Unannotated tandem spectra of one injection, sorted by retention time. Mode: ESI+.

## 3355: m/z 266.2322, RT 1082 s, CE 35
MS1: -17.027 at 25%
- 237.924 , 100
- 202.012 , 47
- 166.105 , 14
- 251.095 , 13
- 250.305 , 10
- 167.116 , 9
- 203.201 , 7
- 174.122 , 6
- 239.103 , 6
- 248.101 , 5

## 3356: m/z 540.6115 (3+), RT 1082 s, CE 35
- 736.750 , 100
- 450.768 , 82
- 523.369 , 61
- 529.458 , 57
- 491.357 , 56
- 462.318 , 43
- 735.033 , 43
- 680.389 , 35
- 409.114 , 34
- 327.554 , 30

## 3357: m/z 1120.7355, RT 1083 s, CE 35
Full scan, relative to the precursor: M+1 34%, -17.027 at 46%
- 989.957 , 100
- 890.085 , 52
- 1093.869 , 21
- 857.737 , 19
- 1010.401 , 18
- 778.088 , 16
- 851.544 , 15
- 724.081 , 14
- 784.426 , 14
- 722.365 , 13

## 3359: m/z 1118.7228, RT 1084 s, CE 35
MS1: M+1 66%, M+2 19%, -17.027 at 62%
- 944.429 , 100

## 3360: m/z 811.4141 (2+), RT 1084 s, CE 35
- 736.677 , 100
- 680.504 , 35
- 737.471 , 25
- 788.279 , 20
- 679.808 , 20
- 666.180 , 13
- 1165.550 , 13
- 1164.576 , 13
- 793.690 , 9
- 723.043 , 9

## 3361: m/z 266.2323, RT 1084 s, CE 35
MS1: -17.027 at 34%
- 237.919 , 100
- 202.126 , 45
- 249.127 , 37
- 251.030 , 28
- 166.204 , 12
- 174.106 , 6
- 250.007 , 5
- 146.984 , 4
- 166.999 , 4
- 238.964 , 4

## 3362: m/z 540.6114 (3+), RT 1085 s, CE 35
- 305.296 , 100
- 229.226 , 57
- 412.291 , 50
- 327.406 , 39
- 851.237 , 33
- 272.276 , 31
- 378.364 , 30
- 323.023 , 24
- 736.600 , 23
- 379.415 , 23

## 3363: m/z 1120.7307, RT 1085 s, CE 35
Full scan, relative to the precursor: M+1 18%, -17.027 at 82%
- 990.119 , 100
- 989.503 , 62
- 879.370 , 38
- 1093.764 , 36
- 1069.074 , 29
- 739.379 , 22
- 1011.093 , 16
- 784.818 , 15
- 959.516 , 15
- 964.775 , 10

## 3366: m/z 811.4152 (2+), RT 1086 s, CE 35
- 736.675 , 100
- 680.511 , 40
- 737.442 , 24
- 679.815 , 23
- 1165.570 , 15
- 1164.522 , 13
- 722.709 , 13
- 788.412 , 12
- 666.140 , 12
- 793.534 , 8

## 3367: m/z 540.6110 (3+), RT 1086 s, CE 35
- 445.859 , 100
- 455.952 , 88
- 736.271 , 81
- 405.578 , 41
- 441.106 , 40
- 532.685 , 37
- 703.258 , 34
- 474.258 , 33
- 412.007 , 33
- 491.357 , 30

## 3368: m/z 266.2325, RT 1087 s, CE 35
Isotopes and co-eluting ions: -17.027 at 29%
- 237.983 , 100
- 202.081 , 51
- 250.949 , 28
- 250.254 , 11
- 174.052 , 10
- 248.042 , 9
- 249.130 , 7
- 166.079 , 6
- 167.134 , 6
- 225.064 , 4

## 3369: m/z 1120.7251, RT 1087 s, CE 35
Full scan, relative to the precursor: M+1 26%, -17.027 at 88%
- 990.032 , 100
- 1007.389 , 25
- 666.338 , 17
- 778.094 , 16
- 863.465 , 15
- 1093.658 , 14
- 964.394 , 12
- 366.044 , 11
- 1077.602 , 11
- 1085.394 , 9

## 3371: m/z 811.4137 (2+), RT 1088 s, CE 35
- 736.659 , 100
- 680.144 , 49
- 737.445 , 29
- 788.593 , 18
- 1165.579 , 14
- 666.191 , 14
- 680.938 , 12
- 1164.545 , 11
- 723.111 , 10
- 794.011 , 7

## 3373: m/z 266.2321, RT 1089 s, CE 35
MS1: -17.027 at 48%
- 237.963 , 100
- 202.118 , 30
- 251.108 , 18
- 166.025 , 14
- 248.267 , 8
- 249.185 , 8
- 222.872 , 5
- 147.144 , 4
- 167.123 , 4
- 138.026 , 4

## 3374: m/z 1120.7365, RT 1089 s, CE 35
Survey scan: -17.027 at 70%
- 989.692 , 100
- 877.681 , 44
- 990.302 , 28
- 1007.699 , 17
- 988.044 , 14
- 890.218 , 12
- 665.366 , 10
- 1010.765 , 9
- 1093.680 , 8
- 1101.977 , 8

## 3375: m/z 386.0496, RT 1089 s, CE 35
- 257.000 , 100
- 310.952 , 12
- 209.003 , 8
- 239.993 , 8

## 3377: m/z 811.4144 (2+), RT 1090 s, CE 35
- 736.655 , 100
- 680.153 , 53
- 737.508 , 30
- 788.209 , 15
- 1165.565 , 15
- 1164.519 , 13
- 681.010 , 12
- 666.232 , 11
- 722.801 , 9
- 793.742 , 7

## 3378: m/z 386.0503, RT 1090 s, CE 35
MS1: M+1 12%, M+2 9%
- 256.991 , 100
- 310.976 , 11
- 209.024 , 9
- 239.924 , 8
- 367.982 , 2

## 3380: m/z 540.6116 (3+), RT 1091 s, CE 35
- 523.416 , 100
- 378.337 , 83
- 736.444 , 81
- 522.390 , 52
- 332.409 , 47
- 527.106 , 38
- 465.249 , 34
- 735.630 , 32
- 292.324 , 31
- 404.671 , 27

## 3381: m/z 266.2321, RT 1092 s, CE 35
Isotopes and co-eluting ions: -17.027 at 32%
- 238.076 , 100
- 202.058 , 37
- 250.974 , 28
- 203.115 , 10
- 174.079 , 9
- 166.925 , 9
- 166.012 , 8
- 249.057 , 8
- 249.855 , 7
- 137.995 , 4

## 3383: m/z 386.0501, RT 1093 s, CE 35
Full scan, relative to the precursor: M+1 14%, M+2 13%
- 257.070 , 100
- 311.036 , 11
- 208.934 , 10
- 239.996 , 8

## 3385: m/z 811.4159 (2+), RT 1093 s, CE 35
- 736.577 , 100
- 680.084 , 47
- 788.124 , 22
- 737.447 , 19
- 1164.538 , 16
- 722.676 , 15
- 666.101 , 14
- 1165.581 , 10
- 680.901 , 9
- 793.554 , 7

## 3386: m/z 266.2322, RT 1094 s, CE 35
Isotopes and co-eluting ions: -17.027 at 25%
- 237.983 , 100
- 202.087 , 51
- 249.151 , 43
- 251.017 , 20
- 166.119 , 12
- 203.124 , 7
- 174.044 , 5
- 222.952 , 5
- 225.155 , 4
- 243.958 , 4

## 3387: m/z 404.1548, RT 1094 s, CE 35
- 385.773 , 100
- 394.952 , 55
- 360.298 , 43
- 387.100 , 38
- 389.059 , 28
- 373.375 , 24
- 195.184 , 23
- 362.412 , 19
- 338.851 , 17
- 297.981 , 16

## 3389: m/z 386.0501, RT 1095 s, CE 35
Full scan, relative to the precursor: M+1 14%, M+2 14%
- 256.966 , 100
- 310.938 , 11
- 209.061 , 10
- 240.029 , 8

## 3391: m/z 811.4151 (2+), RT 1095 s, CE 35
- 736.661 , 100
- 680.114 , 45
- 737.406 , 17
- 680.965 , 14
- 788.563 , 13
- 1165.597 , 13
- 666.212 , 13
- 1164.553 , 11
- 723.064 , 10
- 793.230 , 8

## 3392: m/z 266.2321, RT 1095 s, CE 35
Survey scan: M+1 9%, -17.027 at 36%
- 237.987 , 100
- 202.083 , 42
- 250.991 , 22
- 166.170 , 10
- 248.158 , 10
- 167.076 , 8
- 249.174 , 6
- 250.197 , 5
- 225.143 , 5
- 137.982 , 4

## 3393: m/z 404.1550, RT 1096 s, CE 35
- 385.719 , 100
- 225.167 , 86
- 330.801 , 45
- 315.280 , 37
- 355.090 , 26
- 224.281 , 25
- 272.261 , 22
- 394.933 , 21
- 134.007 , 20
- 175.143 , 19

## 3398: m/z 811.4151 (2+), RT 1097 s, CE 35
- 736.675 , 100
- 680.103 , 51
- 737.372 , 22
- 788.183 , 18
- 1165.493 , 16
- 1164.525 , 15
- 722.827 , 13
- 666.580 , 10
- 680.988 , 10
- 1065.532 , 8

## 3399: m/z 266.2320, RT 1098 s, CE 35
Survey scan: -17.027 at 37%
- 238.009 , 100
- 249.079 , 44
- 202.040 , 37
- 251.124 , 21
- 248.127 , 17
- 167.173 , 7
- 250.234 , 6
- 166.118 , 6
- 203.039 , 5
- 222.882 , 5

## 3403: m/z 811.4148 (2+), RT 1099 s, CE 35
- 736.979 , 100
- 680.156 , 59
- 736.266 , 42
- 1164.596 , 18
- 666.121 , 16
- 788.189 , 16
- 1165.629 , 14
- 723.048 , 14
- 681.160 , 12
- 788.870 , 7

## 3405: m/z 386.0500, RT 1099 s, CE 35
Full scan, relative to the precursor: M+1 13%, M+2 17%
- 256.948 , 100
- 311.036 , 12
- 240.030 , 9
- 209.074 , 9

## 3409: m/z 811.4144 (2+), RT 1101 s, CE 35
- 736.587 , 100
- 680.516 , 33
- 679.894 , 23
- 737.460 , 20
- 1164.493 , 16
- 787.856 , 12
- 666.091 , 12
- 788.721 , 12
- 1165.560 , 12
- 723.145 , 11

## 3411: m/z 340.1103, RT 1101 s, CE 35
- 148.086 , 100
- 147.100 , 74
- 322.208 , 10
- 330.975 , 4
- 321.398 , 3
- 294.053 , 2
- 325.137 , 2
- 282.693 , 2
- 299.372 , 2

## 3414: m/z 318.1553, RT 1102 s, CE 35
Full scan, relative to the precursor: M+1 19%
- 175.133 , 100
- 300.150 , 97
- 301.140 , 73
- 158.202 , 51
- 258.050 , 33
- 144.046 , 29
- 157.158 , 20
- 201.234 , 5
- 259.090 , 5
- 240.177 , 4

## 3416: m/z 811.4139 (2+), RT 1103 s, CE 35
- 736.978 , 100
- 680.212 , 51
- 788.425 , 23
- 1165.556 , 17
- 736.303 , 17
- 681.004 , 15
- 722.926 , 14
- 1164.511 , 13
- 1222.538 , 9
- 1066.594 , 7

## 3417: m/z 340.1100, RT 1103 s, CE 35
- 322.165 , 100
- 148.131 , 54
- 147.175 , 50
- 299.354 , 14
- 294.073 , 13
- 323.203 , 12
- 308.088 , 12
- 298.686 , 9
- 280.097 , 9
- 252.083 , 8

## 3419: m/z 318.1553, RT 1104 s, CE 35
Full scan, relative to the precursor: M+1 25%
- 175.105 , 100
- 300.124 , 90
- 301.069 , 86
- 144.066 , 29
- 258.149 , 28
- 157.173 , 21
- 201.248 , 5
- 240.170 , 5
- 112.116 , 4
- 259.100 , 3

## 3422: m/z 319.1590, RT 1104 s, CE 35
- 301.179 , 100
- 175.173 , 93
- 300.142 , 66
- 158.134 , 61
- 302.255 , 29
- 144.153 , 24
- 258.094 , 21
- 157.157 , 19
- 159.165 , 10
- 259.141 , 9

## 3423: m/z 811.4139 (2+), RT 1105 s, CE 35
- 736.584 , 100
- 680.086 , 48
- 737.453 , 19
- 788.149 , 18
- 1164.541 , 16
- 666.058 , 13
- 1165.523 , 11
- 681.001 , 9
- 723.110 , 8
- 793.143 , 7

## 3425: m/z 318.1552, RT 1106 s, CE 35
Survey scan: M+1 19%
- 175.155 , 100
- 300.178 , 94
- 301.178 , 78
- 158.103 , 61
- 144.131 , 30
- 258.156 , 26
- 157.130 , 24
- 201.243 , 5
- 112.133 , 4
- 239.217 , 4

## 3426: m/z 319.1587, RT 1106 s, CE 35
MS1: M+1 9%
- 301.117 , 100
- 175.113 , 75
- 158.183 , 53
- 302.133 , 49
- 300.122 , 45
- 176.132 , 27
- 144.072 , 22
- 157.148 , 19
- 259.079 , 18
- 159.139 , 15

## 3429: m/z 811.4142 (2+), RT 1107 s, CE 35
- 736.643 , 100
- 680.227 , 58
- 737.461 , 22
- 788.540 , 17
- 1164.528 , 12
- 1165.491 , 12
- 666.076 , 12
- 722.669 , 11
- 793.214 , 7
- 1065.513 , 7

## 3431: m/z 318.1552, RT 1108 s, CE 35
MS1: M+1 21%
- 300.190 , 100
- 175.108 , 90
- 301.205 , 71
- 144.074 , 37
- 258.105 , 26
- 157.170 , 22
- 201.136 , 4
- 283.131 , 4
- 239.118 , 3
- 240.103 , 3

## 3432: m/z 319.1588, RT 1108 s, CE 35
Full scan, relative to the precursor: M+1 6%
- 301.164 , 100
- 175.155 , 87
- 300.179 , 68
- 158.137 , 65
- 302.231 , 41
- 144.104 , 28
- 157.156 , 21
- 176.163 , 21
- 258.167 , 20
- 259.143 , 15

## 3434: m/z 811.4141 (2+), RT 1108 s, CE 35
- 737.017 , 100
- 680.200 , 54
- 736.268 , 33
- 1165.571 , 19
- 788.197 , 18
- 722.896 , 17
- 666.211 , 12
- 793.670 , 12
- 1164.527 , 11
- 788.999 , 11

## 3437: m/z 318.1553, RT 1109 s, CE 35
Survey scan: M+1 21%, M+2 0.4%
- 175.131 , 100
- 300.186 , 86
- 301.160 , 68
- 144.134 , 30
- 258.187 , 29
- 239.199 , 3
- 259.082 , 2

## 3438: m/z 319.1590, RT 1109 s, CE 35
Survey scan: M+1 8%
- 301.135 , 100
- 175.155 , 88
- 300.157 , 62
- 158.170 , 57
- 302.234 , 42
- 144.102 , 27
- 176.122 , 20
- 157.192 , 20
- 258.167 , 18
- 259.086 , 16

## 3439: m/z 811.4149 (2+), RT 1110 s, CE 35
- 736.998 , 100
- 736.292 , 81
- 680.515 , 45
- 679.801 , 43
- 1164.538 , 27
- 788.156 , 24
- 722.618 , 20
- 1165.559 , 18
- 666.114 , 15
- 1065.503 , 12

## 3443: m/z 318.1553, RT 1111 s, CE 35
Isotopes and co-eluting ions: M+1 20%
- 175.122 , 100
- 300.144 , 98
- 301.124 , 69
- 158.161 , 58
- 144.178 , 35
- 258.058 , 27
- 157.180 , 21
- 240.149 , 5
- 259.153 , 5
- 239.248 , 2

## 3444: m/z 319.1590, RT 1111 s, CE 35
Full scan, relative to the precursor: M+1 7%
- 175.141 , 100
- 301.166 , 98
- 300.145 , 80
- 158.143 , 61
- 144.141 , 31
- 302.166 , 26
- 258.083 , 24
- 157.168 , 21
- 259.166 , 11
- 159.146 , 7

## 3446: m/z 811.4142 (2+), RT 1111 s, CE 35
- 736.679 , 100
- 680.155 , 49
- 737.467 , 23
- 788.595 , 14
- 1165.620 , 14
- 722.764 , 13
- 666.160 , 12
- 1164.522 , 12
- 681.014 , 12
- 793.670 , 9

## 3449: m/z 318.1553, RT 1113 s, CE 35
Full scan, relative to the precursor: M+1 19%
- 175.111 , 100
- 300.121 , 90
- 301.115 , 82
- 158.164 , 59
- 144.088 , 31
- 157.201 , 24
- 258.119 , 22
- 201.156 , 5
- 240.159 , 4
- 139.168 , 3

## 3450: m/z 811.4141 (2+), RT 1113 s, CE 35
- 736.690 , 100
- 680.549 , 32
- 679.858 , 21
- 788.289 , 19
- 1164.510 , 15
- 737.520 , 14
- 1165.531 , 13
- 722.771 , 11
- 666.146 , 11
- 1221.755 , 6

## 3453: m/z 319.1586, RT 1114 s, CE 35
- 301.152 , 100
- 175.158 , 98
- 300.181 , 76
- 158.118 , 58
- 302.154 , 35
- 144.116 , 31
- 258.200 , 23
- 157.178 , 22
- 176.199 , 21
- 259.266 , 15

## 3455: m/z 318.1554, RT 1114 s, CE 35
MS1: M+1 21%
- 300.161 , 100
- 301.138 , 87
- 158.089 , 64
- 144.058 , 29
- 258.198 , 25
- 157.116 , 19
- 201.120 , 5
- 240.246 , 4
- 259.223 , 3
- 239.224 , 3

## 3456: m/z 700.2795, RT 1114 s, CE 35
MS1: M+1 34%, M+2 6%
- 234.967 , 100
- 341.050 , 92
- 323.225 , 13
- 358.414 , 10
- 204.954 , 9
- 520.818 , 7
- 520.203 , 6
- 676.713 , 6
- 682.310 , 5
- 490.104 , 5

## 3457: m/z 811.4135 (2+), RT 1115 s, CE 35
- 736.671 , 100
- 680.139 , 51
- 737.416 , 23
- 788.270 , 21
- 666.112 , 16
- 722.737 , 16
- 1165.594 , 14
- 680.956 , 12
- 1164.493 , 11
- 794.111 , 7

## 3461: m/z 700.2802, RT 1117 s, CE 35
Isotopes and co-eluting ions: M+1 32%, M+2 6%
- 235.019 , 100
- 341.175 , 83
- 519.919 , 12
- 323.274 , 9
- 271.187 , 9
- 204.950 , 7
- 291.074 , 7
- 520.606 , 5
- 681.648 , 5
- 279.324 , 4

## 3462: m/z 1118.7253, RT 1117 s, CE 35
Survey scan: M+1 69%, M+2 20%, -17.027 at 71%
- 725.523 , 100

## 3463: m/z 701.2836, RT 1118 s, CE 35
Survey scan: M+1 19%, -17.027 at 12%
- 342.307 , 100
- 341.244 , 81
- 491.428 , 55
- 590.862 , 44
- 683.097 , 39
- 235.124 , 39
- 635.483 , 33
- 236.257 , 26
- 650.602 , 26
- 560.118 , 25

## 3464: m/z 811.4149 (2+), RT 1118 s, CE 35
- 736.618 , 100
- 680.100 , 53
- 737.448 , 20
- 788.493 , 17
- 1164.590 , 15
- 1165.578 , 13
- 722.744 , 12
- 681.027 , 9
- 793.176 , 9
- 666.532 , 8

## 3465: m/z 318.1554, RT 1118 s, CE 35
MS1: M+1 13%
- 175.214 , 100
- 300.172 , 99
- 301.227 , 90
- 158.113 , 59
- 258.137 , 34
- 144.045 , 31
- 157.128 , 21
- 112.148 , 6
- 259.160 , 5
- 201.138 , 4

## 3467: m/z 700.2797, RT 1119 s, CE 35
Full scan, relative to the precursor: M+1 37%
- 235.076 , 100
- 341.152 , 76
- 659.777 , 11
- 204.951 , 10
- 323.107 , 9
- 358.387 , 8
- 537.282 , 7
- 582.309 , 6
- 291.197 , 6
- 656.659 , 5

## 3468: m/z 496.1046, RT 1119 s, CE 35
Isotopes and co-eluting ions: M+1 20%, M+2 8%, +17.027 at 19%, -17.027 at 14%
- 478.863 , 100
- 399.184 , 54
- 375.204 , 33
- 468.075 , 14
- 477.719 , 14
- 398.100 , 12
- 414.262 , 11
- 444.907 , 9
- 378.370 , 8
- 460.241 , 7

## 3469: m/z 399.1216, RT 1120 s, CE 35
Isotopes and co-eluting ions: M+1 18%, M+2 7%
- 237.153 , 100
- 160.163 , 29
- 279.113 , 3
- 382.038 , 2

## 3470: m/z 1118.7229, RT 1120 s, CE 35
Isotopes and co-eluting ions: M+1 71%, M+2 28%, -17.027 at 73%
- 1087.051 , 100

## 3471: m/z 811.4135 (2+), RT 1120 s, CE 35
- 736.609 , 100
- 680.079 , 48
- 737.473 , 19
- 788.490 , 15
- 1164.534 , 13
- 723.021 , 11
- 681.007 , 10
- 1165.554 , 10
- 665.948 , 10
- 787.837 , 8

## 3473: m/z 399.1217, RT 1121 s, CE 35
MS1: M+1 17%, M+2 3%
- 237.114 , 100
- 160.099 , 28
- 279.119 , 4
- 382.114 , 3

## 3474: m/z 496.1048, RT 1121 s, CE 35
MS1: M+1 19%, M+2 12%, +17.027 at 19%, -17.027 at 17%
- 398.823 , 100
- 479.178 , 89
- 478.272 , 49
- 375.276 , 20
- 263.316 , 8
- 464.125 , 8
- 295.315 , 7
- 467.894 , 6
- 297.221 , 6
- 238.092 , 5

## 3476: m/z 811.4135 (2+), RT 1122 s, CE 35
- 737.000 , 100
- 680.100 , 72
- 736.340 , 59
- 788.176 , 28
- 1164.580 , 23
- 666.164 , 21
- 722.648 , 18
- 1165.633 , 16
- 680.983 , 15
- 1221.745 , 10

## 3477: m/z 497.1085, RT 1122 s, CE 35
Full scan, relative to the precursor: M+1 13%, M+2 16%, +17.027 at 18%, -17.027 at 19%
- 479.073 , 100
- 480.148 , 27
- 375.149 , 17
- 283.335 , 14
- 377.216 , 12
- 331.245 , 10
- 419.025 , 8
- 399.826 , 8
- 460.162 , 7
- 272.262 , 6

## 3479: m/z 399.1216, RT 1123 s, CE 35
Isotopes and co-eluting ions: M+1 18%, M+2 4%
- 237.073 , 100
- 160.079 , 27
- 279.165 , 3

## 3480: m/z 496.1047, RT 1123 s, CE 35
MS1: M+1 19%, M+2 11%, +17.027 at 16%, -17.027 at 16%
- 478.457 , 100
- 479.327 , 85
- 399.015 , 57
- 452.263 , 12
- 374.962 , 10
- 419.772 , 8
- 270.972 , 6
- 451.231 , 6
- 445.286 , 6
- 398.274 , 5

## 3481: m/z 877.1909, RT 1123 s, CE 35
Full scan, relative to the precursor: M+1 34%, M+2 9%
- 853.945 , 100
- 723.542 , 75
- 530.941 , 63
- 771.536 , 46
- 818.945 , 44
- 832.359 , 38
- 277.061 , 35
- 490.008 , 31
- 508.152 , 30
- 653.440 , 29

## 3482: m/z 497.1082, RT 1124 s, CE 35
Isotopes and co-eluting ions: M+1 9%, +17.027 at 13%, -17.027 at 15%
- 479.185 , 100
- 399.982 , 48
- 441.520 , 34
- 375.172 , 25
- 349.905 , 16
- 479.940 , 13
- 415.007 , 11
- 474.044 , 10
- 375.885 , 9
- 476.531 , 9

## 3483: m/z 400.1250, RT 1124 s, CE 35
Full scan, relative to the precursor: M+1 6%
- 238.161 , 100
- 237.059 , 53
- 160.117 , 26
- 161.184 , 23
- 280.075 , 12
- 271.130 , 7
- 364.276 , 5
- 346.107 , 4
- 323.270 , 4
- 203.175 , 3

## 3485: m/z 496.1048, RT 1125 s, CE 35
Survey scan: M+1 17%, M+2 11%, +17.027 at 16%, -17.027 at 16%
- 398.941 , 100
- 479.115 , 78
- 478.149 , 45
- 374.920 , 29
- 416.138 , 12
- 459.750 , 8
- 427.757 , 7
- 421.328 , 6
- 476.840 , 5
- 325.223 , 5

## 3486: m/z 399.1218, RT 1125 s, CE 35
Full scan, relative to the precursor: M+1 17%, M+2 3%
- 237.039 , 100
- 160.095 , 27
- 279.117 , 3

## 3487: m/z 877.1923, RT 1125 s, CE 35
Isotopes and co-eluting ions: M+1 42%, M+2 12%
- 717.450 , 100
- 369.109 , 77
- 531.402 , 59
- 839.618 , 54
- 473.438 , 39
- 422.408 , 36
- 438.851 , 33
- 860.899 , 33
- 863.057 , 23
- 732.701 , 23

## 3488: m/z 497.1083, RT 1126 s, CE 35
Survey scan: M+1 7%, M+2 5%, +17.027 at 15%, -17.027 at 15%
- 479.213 , 100
- 400.162 , 30
- 375.049 , 29
- 480.119 , 21
- 478.586 , 19
- 160.112 , 17
- 460.876 , 14
- 318.166 , 13
- 399.158 , 12
- 488.569 , 10

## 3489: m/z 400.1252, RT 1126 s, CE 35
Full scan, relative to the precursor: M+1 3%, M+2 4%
- 238.027 , 100
- 237.022 , 59
- 161.104 , 28
- 160.096 , 22
- 280.032 , 8
- 346.100 , 3
- 279.140 , 3
- 271.067 , 3
- 383.148 , 3
- 203.226 , 3

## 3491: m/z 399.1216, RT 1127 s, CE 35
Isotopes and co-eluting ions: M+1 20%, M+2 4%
- 237.076 , 100
- 160.092 , 29
- 279.082 , 3

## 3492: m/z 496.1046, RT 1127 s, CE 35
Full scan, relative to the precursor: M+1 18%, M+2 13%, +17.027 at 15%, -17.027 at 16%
- 479.036 , 100
- 398.833 , 88
- 478.008 , 83
- 375.226 , 25
- 334.112 , 14
- 399.445 , 13
- 448.093 , 8
- 267.085 , 6
- 236.917 , 6
- 160.160 , 6

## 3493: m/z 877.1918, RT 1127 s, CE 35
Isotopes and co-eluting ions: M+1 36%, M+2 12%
- 421.080 , 100
- 653.169 , 94
- 795.588 , 80
- 679.788 , 76
- 530.960 , 68
- 561.613 , 58
- 575.957 , 51
- 715.072 , 45
- 610.022 , 44
- 566.266 , 44

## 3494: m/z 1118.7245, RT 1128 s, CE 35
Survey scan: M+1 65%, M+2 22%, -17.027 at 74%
- 932.765 , 100

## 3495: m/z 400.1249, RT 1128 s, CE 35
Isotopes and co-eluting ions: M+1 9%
- 238.134 , 100
- 237.075 , 53
- 161.169 , 21
- 160.181 , 15
- 280.155 , 8
- 382.209 , 4
- 271.035 , 4
- 383.091 , 3
- 279.103 , 2
- 323.110 , 2

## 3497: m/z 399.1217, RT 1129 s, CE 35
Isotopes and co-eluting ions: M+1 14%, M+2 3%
- 237.142 , 100
- 160.118 , 27
- 279.129 , 3

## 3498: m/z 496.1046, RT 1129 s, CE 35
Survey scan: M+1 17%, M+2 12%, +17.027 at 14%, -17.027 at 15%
- 479.168 , 100
- 478.216 , 95
- 398.978 , 76
- 375.235 , 30
- 254.008 , 14
- 357.070 , 14
- 392.300 , 13
- 410.329 , 12
- 432.740 , 12
- 330.182 , 11

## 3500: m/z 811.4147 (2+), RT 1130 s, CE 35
- 736.608 , 100
- 680.108 , 46
- 788.185 , 18
- 737.453 , 18
- 1164.456 , 14
- 666.048 , 13
- 1165.552 , 12
- 722.630 , 11
- 680.950 , 9
- 793.234 , 6

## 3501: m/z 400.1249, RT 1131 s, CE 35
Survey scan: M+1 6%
- 238.124 , 100
- 237.114 , 81
- 270.993 , 14
- 382.149 , 11
- 392.135 , 5
- 364.143 , 5
- 383.095 , 4
- 356.411 , 4
- 280.182 , 4
- 248.115 , 3

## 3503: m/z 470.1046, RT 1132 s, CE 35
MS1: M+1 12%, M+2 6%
- 323.956 , 100
- 162.112 , 24

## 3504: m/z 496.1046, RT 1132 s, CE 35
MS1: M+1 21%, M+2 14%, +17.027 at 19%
- 478.864 , 100
- 343.239 , 12
- 432.927 , 11
- 375.163 , 9
- 327.350 , 9
- 428.215 , 8
- 442.270 , 8
- 451.228 , 8
- 389.151 , 7
- 477.288 , 6

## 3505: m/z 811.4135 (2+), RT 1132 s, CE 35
- 736.651 , 100
- 680.316 , 58
- 737.428 , 26
- 788.470 , 21
- 1165.590 , 15
- 722.654 , 13
- 666.576 , 13
- 1164.590 , 13
- 793.169 , 7
- 1222.583 , 6

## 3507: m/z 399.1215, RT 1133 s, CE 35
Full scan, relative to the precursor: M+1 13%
- 237.138 , 100
- 160.100 , 22
- 279.141 , 7
- 363.354 , 3
- 381.083 , 3

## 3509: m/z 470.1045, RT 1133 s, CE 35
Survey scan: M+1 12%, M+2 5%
- 324.034 , 100
- 162.156 , 27

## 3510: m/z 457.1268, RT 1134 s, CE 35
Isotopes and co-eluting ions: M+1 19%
- 295.116 , 100
- 438.950 , 52
- 402.972 , 21
- 360.999 , 17
- 337.154 , 11
- 421.055 , 9
- 277.137 , 9
- 373.162 , 6
- 319.096 , 4
- 385.156 , 4

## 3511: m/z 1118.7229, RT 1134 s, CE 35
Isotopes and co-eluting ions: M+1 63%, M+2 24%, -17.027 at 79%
- 1015.788 , 100
- 1099.684 , 92
- 831.622 , 84
- 1003.874 , 80
- 1046.229 , 44

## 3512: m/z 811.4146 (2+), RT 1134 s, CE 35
- 736.594 , 100
- 680.489 , 29
- 679.812 , 25
- 788.146 , 22
- 737.470 , 20
- 1164.551 , 16
- 722.621 , 13
- 1165.536 , 11
- 666.082 , 11
- 793.269 , 8

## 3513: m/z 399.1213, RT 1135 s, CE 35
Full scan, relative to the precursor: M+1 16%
- 237.105 , 100
- 160.160 , 23
- 381.010 , 5
- 278.825 , 4
- 382.200 , 3
- 324.140 , 2

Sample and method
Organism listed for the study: Brassica oleracea var. capitata
Mass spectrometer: LTQ-FT (Thermo Fisher Scientific)
This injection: tissue: leaf; organism: Brassica oleracea var. capitata; cultivar: Teruyoshi
Dataset: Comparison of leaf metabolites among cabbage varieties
